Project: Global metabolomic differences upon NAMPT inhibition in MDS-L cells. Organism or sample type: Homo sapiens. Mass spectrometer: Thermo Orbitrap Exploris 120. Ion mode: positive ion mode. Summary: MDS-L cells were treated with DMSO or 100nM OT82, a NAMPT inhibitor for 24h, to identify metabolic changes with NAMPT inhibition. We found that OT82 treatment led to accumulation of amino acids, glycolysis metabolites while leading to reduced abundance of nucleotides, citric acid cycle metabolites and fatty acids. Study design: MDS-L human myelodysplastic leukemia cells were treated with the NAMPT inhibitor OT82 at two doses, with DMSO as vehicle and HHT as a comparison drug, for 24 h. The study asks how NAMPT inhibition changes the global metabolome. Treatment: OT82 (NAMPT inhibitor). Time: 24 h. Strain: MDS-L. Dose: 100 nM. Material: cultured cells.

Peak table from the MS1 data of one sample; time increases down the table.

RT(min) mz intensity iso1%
2.08 796.583 7.8e4 -
2.08 272.222 7.4e4 -
2.08 406.748 7.2e4 -
2.08 767.578 7.2e4 -
2.08 794.606 7.2e4 -
2.08 813.619 6.9e4 -
2.08 753.562 6.7e4 -
2.08 508.857 5.8e4 -
2.08 179.064 5.4e4 -
2.08 776.559 4.4e4 -
2.08 113.017 2.9e5 -
2.08 399.764 2.6e5 -
2.08 170.096 2.0e5 -
2.08 266.152 1.6e5 -
2.08 724.528 1.6e5 48
2.08 263.162 1.4e5 -
2.08 756.553 1.4e5 40
2.08 784.577 1.3e5 -
2.08 769.558 1.3e5 -
2.08 273.254 1.3e5 -
2.08 440.869 1.1e5 -
2.08 306.895 1.1e5 -
2.08 836.616 1.0e5 -
2.08 248.170 9.6e4 -
2.08 397.325 9.0e4 -
2.08 134.095 7.7e4 -
2.08 566.889 7.6e4 -
2.08 297.243 7.4e4 -
2.08 834.600 7.2e4 -
2.08 304.026 6.6e4 -
2.08 795.574 6.4e4 -
2.08 164.930 6.2e4 -
2.08 766.538 6.2e4 -
2.08 421.265 5.9e4 -
2.08 719.578 5.3e4 -
2.09 124.087 4.9e5 -
2.09 725.557 4.9e5 40
2.09 113.071 4.1e5 -
2.09 216.923 3.9e5 -
2.09 759.573 3.0e5 -
